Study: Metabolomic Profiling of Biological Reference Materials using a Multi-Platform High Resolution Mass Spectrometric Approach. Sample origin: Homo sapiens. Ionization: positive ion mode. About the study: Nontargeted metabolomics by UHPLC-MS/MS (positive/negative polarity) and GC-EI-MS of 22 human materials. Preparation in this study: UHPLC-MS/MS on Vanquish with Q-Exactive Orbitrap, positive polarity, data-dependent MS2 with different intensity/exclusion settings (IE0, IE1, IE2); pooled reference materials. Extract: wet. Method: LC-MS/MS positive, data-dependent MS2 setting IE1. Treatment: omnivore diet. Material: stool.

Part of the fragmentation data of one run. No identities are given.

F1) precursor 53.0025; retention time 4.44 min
50.0154 , 8
51.0233 , 20
53.0025 , 1000

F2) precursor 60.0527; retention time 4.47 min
54.0059 , 7
60.0527 , 1000

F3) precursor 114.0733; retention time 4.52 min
55.9346 , 16
68.0495 , 48
69.0700 , 19
70.0287 , 29
71.0321 , 62
72.0808 , 88
72.9371 , 1000
73.0468 , 93
86.0600 , 16
86.0712 , 32
90.9476 , 635
91.0573 , 383
97.0113 , 59
108.9582 , 170

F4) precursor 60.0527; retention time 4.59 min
60.0446 , 597
60.0527 , 1000
60.0810 , 448

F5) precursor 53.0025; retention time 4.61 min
50.0155 , 8
51.0233 , 21
53.0025 , 1000

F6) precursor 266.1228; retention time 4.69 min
122.0709 , 49
142.9817 , 87
156.9974 , 354
185.0291 , 157
187.0453 , 54
197.0289 , 166
199.0443 , 472
241.0910 , 1000
243.1068 , 476
266.1260 , 59

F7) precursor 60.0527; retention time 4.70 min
54.0059 , 12
55.9786 , 6
60.0527 , 1000

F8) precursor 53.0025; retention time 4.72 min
50.0155 , 6
51.0233 , 24
53.0025 , 1000

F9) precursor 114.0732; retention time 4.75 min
68.0495 , 37
71.0321 , 16
72.0807 , 88
72.9371 , 1000
73.0467 , 84
86.0600 , 20
86.0711 , 26
90.9476 , 645
91.0573 , 339
97.0112 , 12
108.9582 , 185

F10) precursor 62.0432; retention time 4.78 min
53.1712 , 28
53.7250 , 28
62.0432 , 1000

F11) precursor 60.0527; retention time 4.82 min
54.0060 , 9
60.0527 , 1000

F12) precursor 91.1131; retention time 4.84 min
61.0106 , 86
62.9899 , 72
65.0387 , 367
72.9371 , 912
73.0468 , 704
73.0842 , 37
74.0864 , 84
76.8994 , 42
79.0210 , 182
81.0002 , 125
91.1131 , 1000

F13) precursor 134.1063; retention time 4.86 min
74.0236 , 18
86.0964 , 1000
87.0997 , 205
88.0391 , 17
88.0758 , 21
88.1029 , 384
106.0651 , 18
116.0708 , 15
134.1069 , 27

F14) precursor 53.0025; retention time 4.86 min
50.0155 , 8
51.0233 , 22
53.0025 , 1000

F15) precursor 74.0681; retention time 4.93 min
54.0423 , 38
56.0579 , 1000
57.0338 , 68
59.0260 , 12
59.0730 , 11
62.0102 , 22
62.9899 , 13
74.0681 , 296

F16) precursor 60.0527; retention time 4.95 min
54.0059 , 9
60.0527 , 1000

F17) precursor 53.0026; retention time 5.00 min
50.0155 , 7
51.0233 , 24
53.0025 , 1000

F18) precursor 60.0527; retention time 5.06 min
54.0058 , 7
56.9321 , 6
60.0527 , 1000

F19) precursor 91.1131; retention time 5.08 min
61.0107 , 126
62.9900 , 136
65.0388 , 311
67.1009 , 39
72.9372 , 1000
73.0468 , 804
74.0867 , 59
75.0258 , 41
79.0210 , 227
81.0002 , 212
91.1132 , 714

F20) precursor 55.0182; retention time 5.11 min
51.0233 , 31
53.0026 , 451
53.0389 , 1000
55.0181 , 147

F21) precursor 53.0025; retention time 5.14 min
50.0155 , 7
51.0233 , 20
53.0025 , 1000

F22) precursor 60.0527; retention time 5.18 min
54.0059 , 10
60.0527 , 1000

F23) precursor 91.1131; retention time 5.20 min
61.0106 , 85
62.9899 , 113
65.0387 , 293
72.1031 , 33
72.9371 , 1000
73.0468 , 771
73.0841 , 38
73.8901 , 29
74.0040 , 33
79.0211 , 193
81.0003 , 102
82.0307 , 31
91.1132 , 276

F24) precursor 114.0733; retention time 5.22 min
55.9347 , 14
68.0495 , 30
72.0808 , 55
72.9371 , 1000
73.0468 , 93
86.0600 , 11
86.0712 , 24
90.9476 , 652
91.0573 , 340
108.9582 , 163

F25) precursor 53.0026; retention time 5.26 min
50.0155 , 8
51.0233 , 20
53.0025 , 1000

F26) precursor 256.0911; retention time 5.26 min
61.9747 , 13
74.9423 , 11
109.0044 , 14
123.8523 , 12
139.0502 , 42
140.0533 , 55
150.0667 , 15
152.0606 , 14
173.0235 , 15
196.0717 , 182
210.0872 , 157
256.0931 , 1000

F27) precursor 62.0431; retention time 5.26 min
53.8691 , 24
62.0432 , 1000

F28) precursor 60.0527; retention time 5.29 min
60.0447 , 538
60.0527 , 1000
60.0810 , 473

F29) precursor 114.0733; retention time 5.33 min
55.9347 , 13
68.0496 , 31
72.0808 , 66
72.9371 , 1000
73.0468 , 78
86.0712 , 24
90.9476 , 636
91.0573 , 323
108.9583 , 175

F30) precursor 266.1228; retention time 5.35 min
92.0783 , 47
116.9658 , 47
123.0552 , 203
142.9817 , 50
144.0474 , 234
156.9972 , 265
159.0129 , 50
185.0286 , 95
197.0295 , 188
199.0443 , 498
201.0609 , 47
241.0913 , 1000
243.1064 , 474
266.1213 , 67

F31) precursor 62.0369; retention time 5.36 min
60.1917 , 44
62.0369 , 1000

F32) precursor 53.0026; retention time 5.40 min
50.0155 , 9
51.0233 , 25
53.0025 , 1000

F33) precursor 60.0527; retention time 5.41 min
56.8925 , 6
60.0527 , 1000

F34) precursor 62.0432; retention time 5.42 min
53.9810 , 26
62.0432 , 1000

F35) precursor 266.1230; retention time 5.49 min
116.9669 , 57
123.0552 , 46
142.9814 , 67
144.0477 , 94
156.9975 , 391
159.0131 , 48
185.0292 , 95
197.0291 , 201
199.0442 , 567
219.1025 , 44
241.0911 , 1000
243.1066 , 489
266.1231 , 99

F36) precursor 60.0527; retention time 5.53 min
54.0059 , 9
54.0830 , 8
60.0527 , 1000

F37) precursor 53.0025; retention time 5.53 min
50.0154 , 7
51.0233 , 21
53.0025 , 1000

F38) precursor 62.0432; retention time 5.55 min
54.2488 , 29
56.1648 , 27
60.1819 , 23
60.2967 , 22
62.0432 , 1000

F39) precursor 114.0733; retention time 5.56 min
55.9346 , 14
68.0496 , 30
72.0808 , 64
72.9371 , 1000
73.0468 , 73
86.0599 , 11
86.0713 , 25
90.9476 , 638
91.0573 , 311
108.9582 , 157

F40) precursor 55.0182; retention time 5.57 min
51.0234 , 37
53.0025 , 438
53.0389 , 1000
55.0182 , 149

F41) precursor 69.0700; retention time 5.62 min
53.0025 , 1000
69.0701 , 213

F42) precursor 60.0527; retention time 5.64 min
54.0058 , 11
60.0527 , 1000

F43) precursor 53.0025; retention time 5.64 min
50.0155 , 6
51.0233 , 20
53.0025 , 1000

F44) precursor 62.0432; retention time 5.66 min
53.8640 , 28
59.5214 , 43
62.0432 , 1000

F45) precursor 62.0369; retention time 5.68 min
59.5212 , 73
62.0369 , 1000

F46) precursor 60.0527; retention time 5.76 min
54.0059 , 13
60.0528 , 1000

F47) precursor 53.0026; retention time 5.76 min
50.0155 , 8
51.0233 , 21
53.0026 , 1000

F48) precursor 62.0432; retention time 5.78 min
62.0322 , 218
62.0369 , 585
62.0433 , 1000

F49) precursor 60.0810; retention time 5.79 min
54.0059 , 25
60.0810 , 1000

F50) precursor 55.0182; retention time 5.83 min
51.0233 , 37
53.0026 , 421
53.0389 , 1000
55.0182 , 156

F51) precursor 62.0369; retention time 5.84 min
62.0321 , 274
62.0369 , 666
62.0432 , 1000

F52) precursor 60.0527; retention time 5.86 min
60.0446 , 499
60.0527 , 1000
60.0810 , 500

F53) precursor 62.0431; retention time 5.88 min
50.7155 , 28
59.4051 , 34
62.0432 , 1000

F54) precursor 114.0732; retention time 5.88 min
55.9347 , 11
68.0495 , 33
71.0321 , 13
72.0807 , 78
72.9371 , 1000
73.0467 , 78
86.0599 , 19
86.0711 , 19
90.9476 , 643
91.0572 , 377
108.9582 , 176

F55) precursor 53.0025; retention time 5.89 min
50.0154 , 7
51.0233 , 20
53.0025 , 1000

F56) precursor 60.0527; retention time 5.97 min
55.9551 , 7
60.0527 , 1000

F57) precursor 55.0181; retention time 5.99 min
51.0233 , 43
53.0026 , 459
53.0389 , 1000
55.0182 , 150

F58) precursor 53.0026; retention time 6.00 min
50.0155 , 6
51.0233 , 21
53.0026 , 1000

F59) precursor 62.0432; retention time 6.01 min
53.3387 , 28
56.4029 , 26
62.0433 , 1000

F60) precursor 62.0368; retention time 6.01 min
50.8426 , 39
56.6733 , 35
59.2839 , 39
62.0369 , 1000

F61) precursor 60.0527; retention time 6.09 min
59.9304 , 8
60.0446 , 508
60.0527 , 1000
60.0810 , 498

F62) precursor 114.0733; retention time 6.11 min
55.9347 , 12
68.0496 , 34
72.0808 , 74
72.9371 , 1000
73.0468 , 83
86.0602 , 14
86.0711 , 21
90.9477 , 603
91.0573 , 380
93.0366 , 10
104.0818 , 10
108.9583 , 144

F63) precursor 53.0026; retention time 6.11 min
50.0155 , 8
51.0233 , 21
53.0026 , 1000

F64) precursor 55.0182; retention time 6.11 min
51.0234 , 36
53.0025 , 427
53.0389 , 1000
55.0181 , 117

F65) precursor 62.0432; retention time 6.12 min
57.6235 , 27
59.8515 , 27
62.0432 , 1000

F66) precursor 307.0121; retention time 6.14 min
84.0444 , 616
180.9693 , 25
198.9798 , 22
216.9903 , 60
223.0034 , 17
234.9994 , 15
241.9853 , 25
282.0169 , 130
307.0121 , 1000

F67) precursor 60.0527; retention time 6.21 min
54.0059 , 8
60.0527 , 1000

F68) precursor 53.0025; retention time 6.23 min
50.0155 , 7
51.0233 , 19
53.0026 , 1000

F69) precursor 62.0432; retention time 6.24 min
52.7687 , 28
53.8835 , 30
62.0432 , 1000

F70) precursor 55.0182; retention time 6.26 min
51.0233 , 37
53.0026 , 432
53.0390 , 1000
55.0182 , 170

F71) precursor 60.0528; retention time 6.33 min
54.0057 , 7
56.9352 , 6
60.0528 , 1000

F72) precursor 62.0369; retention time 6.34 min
59.5211 , 43
62.0369 , 1000

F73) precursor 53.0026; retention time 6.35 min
50.0155 , 9
51.0233 , 17
53.0026 , 1000

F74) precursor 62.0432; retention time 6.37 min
55.1097 , 28
62.0433 , 1000

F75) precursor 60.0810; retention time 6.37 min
54.0058 , 19
60.0810 , 1000

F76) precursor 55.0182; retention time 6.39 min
51.0234 , 38
53.0026 , 410
53.0389 , 1000
55.0182 , 129

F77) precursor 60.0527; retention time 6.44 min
54.0058 , 12
60.0527 , 1000

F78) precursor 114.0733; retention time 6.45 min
55.9346 , 15
68.0496 , 35
72.0808 , 60
72.9371 , 1000
73.0468 , 85
86.0600 , 14
86.0713 , 21
90.9476 , 648
91.0573 , 350
108.9582 , 163

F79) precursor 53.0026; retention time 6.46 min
50.0154 , 6
51.0233 , 16
53.0025 , 1000

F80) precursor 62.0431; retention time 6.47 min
51.2944 , 31
53.4214 , 27
55.1754 , 31
55.7710 , 30
62.0432 , 1000

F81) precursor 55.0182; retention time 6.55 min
50.0153 , 15
51.0232 , 40
53.0026 , 426
53.0389 , 1000
55.0182 , 153

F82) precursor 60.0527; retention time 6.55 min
54.0058 , 10
60.0527 , 1000

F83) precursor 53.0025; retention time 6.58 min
50.0155 , 5
51.0233 , 21
53.0026 , 1000

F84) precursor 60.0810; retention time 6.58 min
55.0700 , 14
60.0811 , 1000

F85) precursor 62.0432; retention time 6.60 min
60.6461 , 26
62.0321 , 292
62.0369 , 573
62.0433 , 1000

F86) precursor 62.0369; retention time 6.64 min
61.6890 , 30
62.0320 , 296
62.0369 , 707
62.0432 , 1000

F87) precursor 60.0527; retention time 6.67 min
54.0060 , 14
60.0527 , 1000

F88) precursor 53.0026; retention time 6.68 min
50.0155 , 7
51.0233 , 15
53.0026 , 1000

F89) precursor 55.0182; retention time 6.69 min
51.0233 , 43
53.0026 , 438
53.0390 , 1000
55.0182 , 163

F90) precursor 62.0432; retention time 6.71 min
51.9488 , 29
59.5213 , 25
62.0433 , 1000

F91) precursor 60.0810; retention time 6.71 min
54.0060 , 21
60.0810 , 1000
